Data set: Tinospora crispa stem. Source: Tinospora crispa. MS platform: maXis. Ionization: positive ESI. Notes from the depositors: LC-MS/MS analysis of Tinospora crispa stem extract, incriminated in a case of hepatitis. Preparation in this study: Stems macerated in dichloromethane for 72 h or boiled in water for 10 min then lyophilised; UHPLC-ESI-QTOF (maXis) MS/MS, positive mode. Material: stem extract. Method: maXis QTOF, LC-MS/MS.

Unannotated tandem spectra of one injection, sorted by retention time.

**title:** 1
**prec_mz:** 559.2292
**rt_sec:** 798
	173.082(67%)
	214.919(63%)
	336.046(63%)
	365.127(63%)
	366.050(75%)
	373.127(60%)
	374.012(100%)
	374.850(84%)
	381.169(77%)
	401.802(68%)
	407.982(98%)
	419.113(75%)
	420.919(67%)
	435.030(74%)

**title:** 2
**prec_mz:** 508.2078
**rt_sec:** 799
	121.064(38%)
	161.057(44%)
	179.070(57%)
	180.080(37%)
	184.974(38%)
	187.040(39%)
	192.078(100%)
	198.146(35%)
	237.095(44%)
	257.772(32%)
	285.935(47%)
	346.837(32%)
	353.103(43%)
	354.106(33%)

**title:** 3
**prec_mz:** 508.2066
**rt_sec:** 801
	121.064(30%)
	131.047(26%)
	187.039(41%)
	191.068(45%)
	192.078(100%)
	258.823(18%)
	295.094(16%)
	297.937(17%)
	338.066(16%)
	341.102(20%)
	353.112(42%)
	371.116(29%)
	418.115(16%)
	429.282(17%)

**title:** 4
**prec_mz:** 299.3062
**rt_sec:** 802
	95.084(100%)
	97.065(48%)
	97.101(96%)
	109.100(84%)
	117.091(68%)
	121.109(42%)
	130.890(37%)
	131.109(50%)
	132.952(34%)
	133.104(39%)
	139.990(31%)
	230.929(37%)
	262.968(33%)
	276.844(40%)

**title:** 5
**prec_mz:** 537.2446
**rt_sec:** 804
	205.085(19%)
	231.101(24%)
	243.140(12%)
	251.143(30%)
	261.125(20%)
	279.138(47%)
	280.142(19%)
	297.148(54%)
	307.134(31%)
	311.165(23%)
	325.142(100%)
	326.146(39%)
	339.157(16%)
	340.161(22%)

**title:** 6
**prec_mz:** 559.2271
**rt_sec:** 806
	201.039(54%)
	203.051(17%)
	276.137(18%)
	342.859(22%)
	350.020(23%)
	351.129(17%)
	365.902(21%)
	379.149(100%)
	380.174(24%)
	381.164(75%)
	397.161(29%)
	413.066(20%)
	414.162(21%)
	421.182(19%)

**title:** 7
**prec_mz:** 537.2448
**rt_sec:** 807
	169.099(20%)
	191.069(16%)
	195.126(13%)
	231.106(16%)
	251.143(22%)
	252.144(13%)
	261.124(13%)
	278.816(13%)
	279.137(58%)
	297.147(54%)
	307.130(35%)
	311.162(27%)
	312.920(13%)
	325.142(100%)

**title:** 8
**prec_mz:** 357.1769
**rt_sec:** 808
	107.048(35%)
	129.071(31%)
	131.048(38%)
	131.084(70%)
	137.060(33%)
	142.076(39%)
	145.065(31%)
	159.082(100%)
	171.078(44%)
	187.075(44%)
	205.088(49%)
	209.096(37%)
	246.106(32%)
	279.139(62%)

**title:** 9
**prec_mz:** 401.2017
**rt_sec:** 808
	91.053(57%)
	101.949(67%)
	115.036(67%)
	149.047(67%)
	154.075(58%)
	154.933(58%)
	161.058(77%)
	180.093(100%)
	186.870(75%)
	236.831(62%)
	255.832(57%)
	296.863(65%)
	297.841(58%)
	334.905(62%)

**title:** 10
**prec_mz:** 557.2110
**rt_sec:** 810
	157.102(11%)
	203.053(51%)
	243.105(24%)
	261.109(24%)
	277.122(19%)
	295.129(15%)
	300.102(10%)
	310.150(10%)
	333.143(44%)
	377.139(28%)
	378.142(18%)
	405.116(100%)
	406.118(19%)
	463.154(26%)

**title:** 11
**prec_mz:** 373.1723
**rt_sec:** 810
	142.078(49%)
	155.085(20%)
	157.100(100%)
	158.103(28%)
	185.095(36%)
	201.090(33%)
	203.068(20%)
	229.088(28%)
	234.102(22%)
	249.126(34%)
	295.135(19%)
	346.156(44%)
	360.169(30%)
	361.175(21%)

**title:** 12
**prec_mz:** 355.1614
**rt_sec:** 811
	143.088(73%)
	147.081(48%)
	159.077(61%)
	163.076(53%)
	171.081(100%)
	185.098(62%)
	234.102(54%)
	235.115(48%)
	237.086(46%)
	249.127(69%)
	250.097(63%)
	259.112(52%)
	277.119(46%)
	295.140(46%)

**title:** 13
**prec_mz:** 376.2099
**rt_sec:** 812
	101.949(16%)
	172.073(15%)
	278.861(23%)
	314.177(31%)
	315.186(18%)
	325.001(18%)
	330.209(42%)
	331.190(17%)
	331.219(17%)
	344.176(41%)
	346.156(100%)
	347.162(23%)
	360.171(34%)
	361.181(56%)

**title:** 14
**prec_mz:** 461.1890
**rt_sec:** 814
	129.052(66%)
	162.971(66%)
	235.988(80%)
	237.144(61%)
	246.909(64%)
	256.847(73%)
	262.217(64%)
	267.977(70%)
	272.932(61%)
	300.144(61%)
	329.136(92%)
	349.050(56%)
	357.319(58%)
	383.244(100%)

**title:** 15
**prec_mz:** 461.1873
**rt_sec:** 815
	115.056(52%)
	164.932(42%)
	218.933(53%)
	233.868(51%)
	256.925(64%)
	262.924(49%)
	321.004(65%)
	330.141(58%)
	363.179(61%)
	371.249(49%)
	383.246(59%)
	395.176(42%)
	412.902(49%)
	417.192(100%)

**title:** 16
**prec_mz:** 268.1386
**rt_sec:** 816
	91.054(9%)
	103.054(100%)
	104.056(10%)
	109.966(8%)
	121.065(51%)
	122.068(8%)
	123.065(8%)
	123.121(8%)
	131.049(80%)
	132.054(27%)
	152.115(7%)
	165.924(8%)
	200.979(9%)
	218.114(8%)

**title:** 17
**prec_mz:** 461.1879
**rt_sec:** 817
	193.049(56%)
	204.047(63%)
	213.089(58%)
	245.044(56%)
	268.106(60%)
	294.821(63%)
	337.838(71%)
	366.281(58%)
	383.252(100%)
	400.771(55%)
	413.008(58%)
	443.173(79%)
	443.251(58%)
	444.168(66%)

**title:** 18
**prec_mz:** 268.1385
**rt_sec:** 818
	96.962(9%)
	100.978(9%)
	103.054(87%)
	116.949(9%)
	121.063(70%)
	124.008(10%)
	131.048(100%)
	132.059(9%)
	137.009(12%)
	156.993(12%)
	170.917(9%)
	191.020(12%)
	201.921(11%)
	203.879(9%)

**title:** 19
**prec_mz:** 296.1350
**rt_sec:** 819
	103.073(39%)
	110.103(27%)
	117.091(23%)
	135.116(17%)
	152.879(15%)
	158.938(21%)
	179.081(15%)
	191.085(100%)
	192.090(25%)
	205.106(15%)
	218.097(29%)
	219.102(40%)
	236.102(32%)
	251.108(15%)

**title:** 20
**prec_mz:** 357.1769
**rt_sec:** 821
	91.054(22%)
	131.050(30%)
	131.086(92%)
	132.089(22%)
	137.060(28%)
	141.070(23%)
	143.086(21%)
	157.101(20%)
	159.080(100%)
	159.117(22%)
	187.076(26%)
	205.087(21%)
	251.143(33%)
	279.137(34%)

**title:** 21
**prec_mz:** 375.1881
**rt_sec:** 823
	91.053(18%)
	129.069(20%)
	131.085(91%)
	132.088(29%)
	133.066(17%)
	137.060(26%)
	157.102(15%)
	159.081(100%)
	160.085(23%)
	187.075(41%)
	205.086(41%)
	251.143(40%)
	279.139(31%)
	307.134(17%)

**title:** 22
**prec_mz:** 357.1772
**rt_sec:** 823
	131.049(19%)
	131.085(100%)
	137.059(25%)
	143.084(16%)
	157.100(18%)
	159.080(89%)
	160.084(22%)
	183.116(20%)
	187.075(24%)
	205.086(28%)
	233.132(15%)
	251.144(23%)
	279.138(27%)
	297.146(16%)

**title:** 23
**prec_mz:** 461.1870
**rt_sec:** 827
	185.041(18%)
	217.835(24%)
	257.003(18%)
	258.107(19%)
	260.842(25%)
	282.963(18%)
	300.062(21%)
	303.210(25%)
	305.906(18%)
	326.914(19%)
	329.137(72%)
	383.247(21%)
	413.127(19%)
	461.180(100%)

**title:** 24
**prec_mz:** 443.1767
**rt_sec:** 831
	173.962(25%)
	185.018(25%)
	217.083(41%)
	303.885(26%)
	320.844(25%)
	320.873(34%)
	331.211(32%)
	356.847(23%)
	383.232(25%)
	397.233(27%)
	411.140(54%)
	426.014(100%)
	440.207(35%)
	441.211(24%)

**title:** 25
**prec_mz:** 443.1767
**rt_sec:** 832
	159.127(16%)
	230.834(13%)
	248.076(14%)
	255.995(13%)
	314.813(14%)
	326.308(16%)
	326.985(16%)
	334.370(13%)
	345.138(13%)
	375.013(14%)
	381.022(15%)
	426.013(100%)
	440.205(60%)
	441.206(43%)

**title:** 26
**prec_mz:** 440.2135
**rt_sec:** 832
	96.078(45%)
	136.988(27%)
	141.956(25%)
	181.832(28%)
	184.000(25%)
	185.098(25%)
	185.136(25%)
	202.091(28%)
	277.819(24%)
	279.811(23%)
	348.987(27%)
	396.216(100%)
	411.148(27%)
	426.013(100%)

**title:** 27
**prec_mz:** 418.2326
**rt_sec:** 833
	123.041(37%)
	126.052(27%)
	140.069(28%)
	154.086(29%)
	192.080(36%)
	255.030(27%)
	296.199(28%)
	312.193(87%)
	313.203(34%)
	322.182(39%)
	340.193(100%)
	341.190(41%)
	352.855(27%)
	383.153(27%)

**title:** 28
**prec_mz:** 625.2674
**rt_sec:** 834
	201.055(11%)
	293.082(24%)
	297.113(10%)
	307.095(58%)
	308.098(9%)
	310.077(12%)
	325.106(100%)
	326.110(11%)
	341.842(10%)
	351.085(56%)
	352.092(26%)
	462.194(15%)
	463.192(20%)
	562.363(11%)

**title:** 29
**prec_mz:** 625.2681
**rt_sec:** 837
	199.136(40%)
	231.097(26%)
	282.132(34%)
	293.085(40%)
	307.092(31%)
	308.099(26%)
	325.107(100%)
	351.086(78%)
	358.825(35%)
	370.810(29%)
	381.810(32%)
	424.804(28%)
	462.189(61%)
	480.737(26%)

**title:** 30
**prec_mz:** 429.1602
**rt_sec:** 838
	117.972(24%)
	119.084(19%)
	140.068(17%)
	165.090(23%)
	236.883(18%)
	284.824(17%)
	296.358(17%)
	329.136(35%)
	334.802(17%)
	371.148(100%)
	385.157(26%)
	391.237(17%)
	407.192(19%)
	423.106(17%)

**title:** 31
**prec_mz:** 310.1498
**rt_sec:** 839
	156.891(17%)
	166.078(11%)
	177.054(9%)
	190.076(10%)
	191.084(100%)
	208.087(24%)
	218.071(9%)
	218.093(14%)
	219.082(27%)
	219.106(17%)
	220.086(21%)
	236.106(58%)
	237.110(18%)
	265.087(14%)

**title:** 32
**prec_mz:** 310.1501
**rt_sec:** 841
	156.887(22%)
	175.934(20%)
	175.983(17%)
	190.076(17%)
	191.084(100%)
	192.087(41%)
	194.102(16%)
	208.111(17%)
	218.095(17%)
	218.869(17%)
	219.079(70%)
	237.084(19%)
	251.111(30%)
	308.188(17%)

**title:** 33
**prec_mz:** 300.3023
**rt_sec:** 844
	92.056(16%)
	95.086(38%)
	103.073(100%)
	105.067(17%)
	111.081(24%)
	117.094(38%)
	121.102(24%)
	131.109(24%)
	135.116(16%)
	139.108(22%)
	149.131(27%)
	166.943(26%)
	202.949(17%)
	217.014(16%)

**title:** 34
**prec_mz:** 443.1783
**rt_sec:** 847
	120.050(22%)
	131.950(22%)
	135.002(23%)
	156.963(27%)
	231.012(22%)
	240.144(19%)
	259.872(20%)
	266.001(20%)
	267.895(25%)
	303.146(20%)
	329.842(22%)
	335.781(23%)
	399.174(25%)
	426.017(100%)

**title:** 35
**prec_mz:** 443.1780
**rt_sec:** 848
	101.003(55%)
	131.950(64%)
	150.982(58%)
	168.011(69%)
	208.937(60%)
	214.871(93%)
	244.004(64%)
	293.820(65%)
	294.872(62%)
	339.967(73%)
	340.820(58%)
	399.177(100%)
	426.019(73%)
	427.007(64%)

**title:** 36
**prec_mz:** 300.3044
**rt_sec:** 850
	93.070(79%)
	97.104(27%)
	103.074(100%)
	109.101(28%)
	117.092(38%)
	121.101(38%)
	123.119(33%)
	125.095(23%)
	129.088(23%)
	131.106(57%)
	135.118(45%)
	145.122(35%)
	176.943(33%)
	187.168(36%)

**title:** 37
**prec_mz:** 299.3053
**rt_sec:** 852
	93.069(25%)
	94.076(29%)
	95.085(69%)
	103.074(100%)
	107.088(38%)
	117.034(55%)
	117.092(74%)
	121.101(29%)
	140.917(32%)
	146.941(28%)
	167.144(24%)
	186.829(40%)
	202.184(23%)
	223.204(31%)

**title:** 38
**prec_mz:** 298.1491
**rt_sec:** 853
	95.087(24%)
	97.992(27%)
	103.053(22%)
	103.074(78%)
	106.073(25%)
	117.035(22%)
	117.095(53%)
	145.027(100%)
	145.122(28%)
	149.010(21%)
	149.061(22%)
	173.984(22%)
	177.054(66%)
	207.056(22%)

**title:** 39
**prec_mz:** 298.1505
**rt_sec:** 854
	95.086(23%)
	103.076(76%)
	105.069(41%)
	117.033(45%)
	117.094(39%)
	121.100(51%)
	125.096(26%)
	131.106(23%)
	139.111(25%)
	145.029(92%)
	149.075(19%)
	159.120(22%)
	177.054(100%)
	244.930(20%)

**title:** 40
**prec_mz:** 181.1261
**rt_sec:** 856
	90.904(20%)
	91.053(45%)
	97.969(100%)
	100.934(36%)
	103.013(17%)
	107.049(18%)
	111.066(17%)
	113.963(15%)
	114.958(22%)
	117.067(14%)
	119.085(25%)
	129.071(19%)
	140.045(19%)
	140.979(17%)

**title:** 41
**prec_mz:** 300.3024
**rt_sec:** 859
	95.085(27%)
	97.100(39%)
	101.059(25%)
	103.075(100%)
	111.084(24%)
	117.090(91%)
	125.095(51%)
	134.965(29%)
	135.117(26%)
	158.928(26%)
	183.114(24%)
	204.935(28%)
	209.987(27%)
	276.900(26%)

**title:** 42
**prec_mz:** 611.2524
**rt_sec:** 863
	163.038(25%)
	187.044(35%)
	293.042(19%)
	293.080(21%)
	311.092(100%)
	312.095(24%)
	314.135(50%)
	347.861(20%)
	351.896(19%)
	415.743(32%)
	448.178(82%)
	452.697(19%)
	500.779(21%)
	562.239(22%)

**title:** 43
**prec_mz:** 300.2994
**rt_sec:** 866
	93.071(38%)
	97.064(23%)
	97.101(23%)
	103.075(100%)
	109.100(30%)
	111.079(28%)
	117.089(73%)
	121.102(53%)
	145.121(35%)
	146.125(34%)
	153.126(29%)
	186.935(19%)
	190.914(21%)
	237.993(21%)

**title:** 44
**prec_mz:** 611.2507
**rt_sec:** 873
	171.146(9%)
	187.042(10%)
	250.063(18%)
	277.901(10%)
	279.064(11%)
	293.077(16%)
	311.092(100%)
	314.142(18%)
	337.073(18%)
	337.118(9%)
	401.123(9%)
	448.175(39%)
	449.183(20%)
	485.815(12%)

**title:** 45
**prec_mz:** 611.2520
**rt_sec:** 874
	173.077(7%)
	187.037(12%)
	230.914(7%)
	254.972(7%)
	279.065(14%)
	293.084(22%)
	311.091(100%)
	312.094(11%)
	314.144(8%)
	391.894(9%)
	401.157(7%)
	448.174(46%)
	449.177(7%)
	505.008(7%)

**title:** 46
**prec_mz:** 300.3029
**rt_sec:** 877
	91.052(15%)
	93.070(11%)
	95.084(11%)
	103.075(100%)
	109.100(23%)
	117.091(52%)
	118.093(33%)
	121.100(32%)
	131.003(12%)
	135.123(15%)
	168.862(12%)
	187.031(11%)
	195.991(11%)
	270.854(12%)

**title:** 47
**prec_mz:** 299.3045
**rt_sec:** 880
	93.068(18%)
	97.065(33%)
	103.075(100%)
	108.092(15%)
	117.090(62%)
	139.112(24%)
	142.999(17%)
	159.033(15%)
	166.946(19%)
	179.187(17%)
	181.988(17%)
	188.879(15%)
	236.946(16%)
	281.221(17%)

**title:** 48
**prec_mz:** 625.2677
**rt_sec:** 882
	143.051(9%)
	265.085(17%)
	293.079(11%)
	307.097(26%)
	308.102(16%)
	325.107(100%)
	326.111(17%)
	351.085(45%)
	352.094(9%)
	353.094(12%)
	462.191(11%)
	463.188(9%)
	467.770(10%)
	526.186(10%)

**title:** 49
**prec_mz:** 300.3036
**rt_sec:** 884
	95.084(25%)
	97.064(25%)
	98.106(32%)
	103.075(100%)
	117.088(100%)
	121.102(84%)
	144.907(25%)
	166.945(38%)
	184.888(29%)
	187.903(33%)
	195.065(25%)
	202.981(26%)
	225.083(28%)
	237.898(30%)

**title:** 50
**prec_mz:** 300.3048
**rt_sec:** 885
	93.069(52%)
	95.087(55%)
	97.064(30%)
	100.974(29%)
	103.076(94%)
	104.078(58%)
	107.086(71%)
	109.104(50%)
	117.092(100%)
	121.104(42%)
	131.105(57%)
	135.118(91%)
	139.005(30%)
	184.862(30%)

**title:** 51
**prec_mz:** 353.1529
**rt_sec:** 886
	109.015(26%)
	123.078(22%)
	131.930(22%)
	152.993(21%)
	186.935(21%)
	188.836(27%)
	211.015(21%)
	214.885(23%)
	225.980(29%)
	227.881(21%)
	227.984(23%)
	261.091(30%)
	262.090(100%)
	263.099(34%)

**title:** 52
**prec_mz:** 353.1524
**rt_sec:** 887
	91.054(25%)
	120.052(31%)
	129.068(35%)
	131.088(36%)
	183.036(30%)
	185.055(25%)
	217.866(26%)
	253.901(26%)
	261.083(81%)
	262.090(100%)
	263.091(35%)
	291.040(58%)
	298.822(28%)
	313.205(26%)

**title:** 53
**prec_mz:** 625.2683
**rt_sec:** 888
	93.070(12%)
	121.062(14%)
	157.039(18%)
	201.054(12%)
	250.887(12%)
	293.080(13%)
	308.066(30%)
	308.095(14%)
	309.071(20%)
	325.104(36%)
	351.084(100%)
	352.092(22%)
	488.171(47%)
	489.175(13%)

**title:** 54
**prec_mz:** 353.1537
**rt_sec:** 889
	131.000(37%)
	132.007(32%)
	139.886(33%)
	188.966(41%)
	192.866(38%)
	218.073(37%)
	225.077(41%)
	261.082(68%)
	263.090(100%)
	274.102(48%)
	276.148(41%)
	276.904(44%)
	291.059(52%)
	296.730(36%)

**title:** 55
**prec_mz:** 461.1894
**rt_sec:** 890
	148.897(54%)
	158.992(57%)
	248.912(51%)
	274.915(49%)
	306.808(57%)
	306.852(49%)
	311.191(60%)
	314.920(50%)
	352.898(50%)
	360.248(50%)
	383.248(100%)
	399.181(93%)
	409.957(60%)
	429.152(57%)

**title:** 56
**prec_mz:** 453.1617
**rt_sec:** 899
	131.086(36%)
	156.094(58%)
	172.090(38%)
	183.081(47%)
	209.129(35%)
	224.926(36%)
	226.952(36%)
	231.028(40%)
	249.016(38%)
	259.098(100%)
	297.085(34%)
	311.169(43%)
	323.824(34%)
	434.144(36%)

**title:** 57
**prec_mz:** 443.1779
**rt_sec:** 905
	140.069(68%)
	221.861(27%)
	250.078(31%)
	257.176(27%)
	265.901(46%)
	267.977(30%)
	300.803(28%)
	344.832(37%)
	348.191(35%)
	366.068(30%)
	370.224(30%)
	399.177(100%)
	401.247(31%)
	426.031(37%)

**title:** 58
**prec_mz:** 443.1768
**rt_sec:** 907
	108.996(7%)
	175.034(6%)
	205.940(6%)
	214.914(6%)
	230.810(7%)
	244.785(6%)
	301.074(6%)
	305.820(6%)
	357.846(6%)
	397.175(6%)
	399.180(14%)
	411.148(8%)
	426.013(16%)
	443.170(100%)

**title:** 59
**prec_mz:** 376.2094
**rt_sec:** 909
	284.116(11%)
	285.125(12%)
	286.135(40%)
	299.154(18%)
	303.137(13%)
	304.140(14%)
	315.148(16%)
	315.186(100%)
	316.190(17%)
	326.165(30%)
	329.151(23%)
	331.182(25%)
	344.175(50%)
	345.178(12%)

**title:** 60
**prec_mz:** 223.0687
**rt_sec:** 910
	93.974(13%)
	96.996(13%)
	99.007(15%)
	101.950(28%)
	126.967(15%)
	133.013(29%)
	166.927(14%)
	191.002(100%)
	196.973(28%)
	198.968(13%)
	207.033(25%)
	209.012(85%)
	210.014(18%)
	221.200(13%)

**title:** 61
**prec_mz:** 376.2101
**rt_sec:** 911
	97.990(52%)
	185.118(84%)
	219.111(67%)
	286.131(82%)
	287.137(89%)
	313.169(56%)
	314.175(100%)
	315.190(97%)
	316.151(64%)
	316.190(67%)
	320.138(54%)
	321.194(69%)
	329.153(87%)
	344.173(89%)

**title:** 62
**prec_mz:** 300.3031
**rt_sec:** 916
	93.071(38%)
	97.102(74%)
	103.076(82%)
	111.081(27%)
	113.059(44%)
	117.091(100%)
	135.118(48%)
	139.109(28%)
	139.884(33%)
	184.828(27%)
	187.171(39%)
	202.872(35%)
	229.940(32%)
	238.892(27%)

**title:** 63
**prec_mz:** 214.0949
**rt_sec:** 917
	92.897(20%)
	96.960(100%)
	100.933(36%)
	105.935(71%)
	115.023(19%)
	118.944(38%)
	124.969(29%)
	128.064(19%)
	128.949(79%)
	131.928(19%)
	131.978(37%)
	141.001(23%)
	158.969(19%)
	174.987(27%)

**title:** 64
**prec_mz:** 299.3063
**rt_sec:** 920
	95.086(54%)
	97.102(64%)
	103.075(100%)
	111.081(32%)
	117.093(67%)
	121.099(24%)
	126.961(32%)
	129.904(24%)
	131.104(27%)
	149.135(39%)
	168.863(22%)
	204.918(24%)
	209.069(28%)
	246.975(26%)

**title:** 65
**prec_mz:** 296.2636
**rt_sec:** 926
	93.067(42%)
	103.074(73%)
	107.085(100%)
	109.101(51%)
	111.116(32%)
	113.083(32%)
	117.092(69%)
	118.973(32%)
	149.134(41%)
	184.019(32%)
	243.874(34%)
	250.086(40%)
	251.096(40%)
	279.086(31%)

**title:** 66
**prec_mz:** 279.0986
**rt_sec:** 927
	95.005(7%)
	100.994(8%)
	128.063(10%)
	133.912(9%)
	149.021(9%)
	166.946(7%)
	173.052(26%)
	176.938(6%)
	179.929(7%)
	201.046(100%)
	202.047(17%)
	214.927(7%)
	219.058(44%)
	262.894(7%)

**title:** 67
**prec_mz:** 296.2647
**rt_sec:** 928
	93.070(78%)
	95.087(34%)
	97.100(51%)
	103.076(100%)
	107.086(53%)
	108.087(30%)
	111.081(49%)
	117.090(64%)
	121.099(42%)
	134.057(38%)
	140.897(31%)
	142.975(42%)
	149.131(56%)
	158.929(58%)

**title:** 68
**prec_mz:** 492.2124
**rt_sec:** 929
	121.062(16%)
	193.085(18%)
	194.094(100%)
	201.057(18%)
	280.075(19%)
	295.098(28%)
	296.914(15%)
	307.087(18%)
	314.110(25%)
	330.819(18%)
	337.243(14%)
	356.179(14%)
	372.716(14%)
	403.808(14%)

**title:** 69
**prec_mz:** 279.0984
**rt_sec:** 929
	97.065(28%)
	97.969(20%)
	99.959(18%)
	134.888(23%)
	143.862(21%)
	149.023(29%)
	154.080(25%)
	157.064(18%)
	170.911(18%)
	173.009(24%)
	185.930(21%)
	201.046(100%)
	218.021(18%)
	219.055(33%)

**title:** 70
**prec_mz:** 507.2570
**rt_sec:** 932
	187.030(12%)
	221.854(10%)
	225.108(11%)
	231.083(11%)
	233.015(15%)
	244.120(100%)
	245.123(35%)
	273.865(9%)
	283.146(10%)
	298.066(11%)
	340.899(10%)
	369.095(10%)
	373.811(11%)
	460.258(10%)

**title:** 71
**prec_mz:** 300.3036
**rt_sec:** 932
	91.056(23%)
	93.068(48%)
	95.087(53%)
	97.063(31%)
	103.074(100%)
	107.083(22%)
	109.101(32%)
	117.090(63%)
	131.106(29%)
	132.938(20%)
	136.079(26%)
	160.908(20%)
	173.014(20%)
	182.861(22%)

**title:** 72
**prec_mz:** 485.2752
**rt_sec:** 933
	254.107(39%)
	348.196(60%)
	354.212(52%)
	366.206(65%)
	375.201(69%)
	376.198(38%)
	407.231(73%)
	413.214(54%)
	426.231(44%)
	427.233(61%)
	435.230(100%)
	436.232(49%)
	443.252(41%)
	467.257(99%)

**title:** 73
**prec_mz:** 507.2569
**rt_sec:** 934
	190.959(25%)
	211.125(23%)
	228.999(25%)
	244.119(89%)
	244.951(25%)
	245.123(100%)
	254.912(26%)
	264.965(24%)
	282.779(25%)
	291.206(24%)
	308.942(27%)
	343.046(24%)
	353.689(27%)
	388.193(33%)

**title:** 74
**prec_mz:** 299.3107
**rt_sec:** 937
	93.071(27%)
	95.084(17%)
	97.101(26%)
	103.075(52%)
	107.088(33%)
	117.090(100%)
	118.096(31%)
	125.096(35%)
	135.117(19%)
	154.998(20%)
	166.029(18%)
	201.078(19%)
	228.953(17%)
	261.918(18%)

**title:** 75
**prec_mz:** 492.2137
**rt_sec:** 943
	194.094(100%)
	195.094(26%)
	201.054(26%)
	212.894(26%)
	261.814(26%)
	278.878(26%)
	295.103(29%)
	304.074(27%)
	305.080(53%)
	333.805(28%)
	336.177(30%)
	338.107(26%)
	409.180(26%)
	413.268(26%)

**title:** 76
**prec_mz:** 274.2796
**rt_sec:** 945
	102.090(40%)
	106.088(100%)
	112.015(43%)
	113.942(51%)
	119.050(57%)
	122.031(35%)
	127.989(43%)
	131.928(39%)
	153.003(49%)
	169.937(66%)
	171.011(41%)
	183.918(33%)
	196.861(55%)
	256.261(91%)

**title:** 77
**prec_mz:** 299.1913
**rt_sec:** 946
	89.059(24%)
	98.106(20%)
	103.076(100%)
	111.080(17%)
	117.091(50%)
	120.996(18%)
	122.103(18%)
	130.982(19%)
	132.975(18%)
	135.117(24%)
	138.980(17%)
	150.889(17%)
	185.927(17%)
	250.164(42%)

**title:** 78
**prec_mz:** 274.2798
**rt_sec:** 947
	102.092(37%)
	106.085(59%)
	133.029(14%)
	143.086(14%)
	145.034(20%)
	148.935(14%)
	169.919(17%)
	178.925(16%)
	190.018(14%)
	208.886(16%)
	210.959(14%)
	256.262(100%)
	256.286(18%)
	257.268(15%)

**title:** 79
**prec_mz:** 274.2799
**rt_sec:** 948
	101.948(38%)
	111.081(49%)
	125.096(45%)
	152.895(36%)
	166.948(43%)
	172.893(36%)
	199.091(49%)
	202.877(47%)
	211.860(36%)
	212.241(36%)
	213.921(39%)
	230.246(47%)
	231.935(39%)
	256.265(100%)

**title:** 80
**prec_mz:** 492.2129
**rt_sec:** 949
	121.065(29%)
	188.045(14%)
	193.083(55%)
	194.093(100%)
	195.096(20%)
	201.052(28%)
	274.929(12%)
	280.072(50%)
	281.079(11%)
	295.102(19%)
	299.189(14%)
	313.111(12%)
	355.116(75%)
	356.123(29%)

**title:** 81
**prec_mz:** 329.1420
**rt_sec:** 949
	94.073(29%)
	95.086(30%)
	98.982(100%)
	121.105(37%)
	121.925(34%)
	133.004(32%)
	133.102(31%)
	166.906(31%)
	205.928(33%)
	211.128(39%)
	245.896(43%)
	248.944(39%)
	267.080(32%)
	309.920(33%)

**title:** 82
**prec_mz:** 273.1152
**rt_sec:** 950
	96.962(64%)
	102.090(100%)
	111.080(42%)
	114.970(43%)
	133.939(40%)
	135.119(40%)
	145.063(45%)
	149.094(42%)
	166.983(42%)
	177.913(52%)
	183.104(78%)
	186.937(42%)
	187.923(48%)
	201.870(40%)

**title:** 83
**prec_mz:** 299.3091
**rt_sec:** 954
	97.102(32%)
	101.003(31%)
	103.075(88%)
	107.084(55%)
	109.099(79%)
	115.077(31%)
	117.091(66%)
	118.092(33%)
	123.116(57%)
	131.107(100%)
	133.922(32%)
	153.043(31%)
	177.159(33%)
	240.231(90%)

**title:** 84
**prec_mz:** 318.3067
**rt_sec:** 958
	102.090(22%)
	109.106(13%)
	129.021(23%)
	133.016(13%)
	138.964(13%)
	139.990(15%)
	145.099(17%)
	156.890(14%)
	208.882(15%)
	210.917(14%)
	235.821(14%)
	256.264(100%)
	257.264(31%)
	276.067(14%)

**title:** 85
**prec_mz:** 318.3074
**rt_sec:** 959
	102.091(24%)
	132.101(20%)
	135.925(21%)
	162.966(21%)
	168.997(17%)
	170.860(35%)
	178.980(19%)
	189.005(18%)
	219.888(24%)
	227.011(20%)
	234.940(18%)
	256.265(100%)
	257.266(75%)
	296.839(17%)

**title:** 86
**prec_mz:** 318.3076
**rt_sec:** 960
	94.080(14%)
	102.091(16%)
	105.032(14%)
	156.884(23%)
	160.007(13%)
	162.990(16%)
	219.092(24%)
	223.832(13%)
	230.892(17%)
	237.088(16%)
	256.263(100%)
	257.268(38%)
	260.884(13%)
	302.201(16%)

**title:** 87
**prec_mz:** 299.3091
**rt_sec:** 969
	93.070(32%)
	95.084(25%)
	100.919(32%)
	103.075(63%)
	105.067(36%)
	107.086(72%)
	109.106(36%)
	117.090(100%)
	133.910(32%)
	137.055(28%)
	140.873(48%)
	146.997(24%)
	166.944(27%)
	226.893(35%)

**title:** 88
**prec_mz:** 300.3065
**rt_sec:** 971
	93.070(42%)
	95.086(40%)
	103.075(100%)
	107.085(47%)
	110.069(24%)
	111.116(25%)
	117.093(76%)
	118.094(39%)
	127.008(28%)
	135.115(24%)
	145.995(23%)
	156.998(27%)
	164.916(27%)
	202.029(22%)

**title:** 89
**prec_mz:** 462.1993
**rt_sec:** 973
	121.063(88%)
	137.059(48%)
	163.073(65%)
	164.083(100%)
	205.063(35%)
	247.070(35%)
	251.073(38%)
	284.840(37%)
	296.205(39%)
	307.097(80%)
	325.107(75%)
	328.939(36%)
	383.251(56%)
	399.185(35%)

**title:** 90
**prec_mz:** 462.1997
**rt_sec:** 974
	103.056(21%)
	131.047(27%)
	163.077(33%)
	164.084(100%)
	188.045(20%)
	244.786(21%)
	248.914(21%)
	265.087(50%)
	281.012(29%)
	289.090(23%)
	292.942(19%)
	299.122(26%)
	325.105(29%)
	401.299(27%)

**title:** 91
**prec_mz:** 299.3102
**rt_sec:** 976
	95.084(28%)
	97.063(45%)
	97.967(17%)
	98.973(17%)
	103.076(55%)
	117.090(100%)
	120.990(18%)
	121.100(21%)
	131.111(20%)
	137.131(18%)
	149.132(31%)
	218.927(24%)
	223.075(17%)
	253.887(23%)
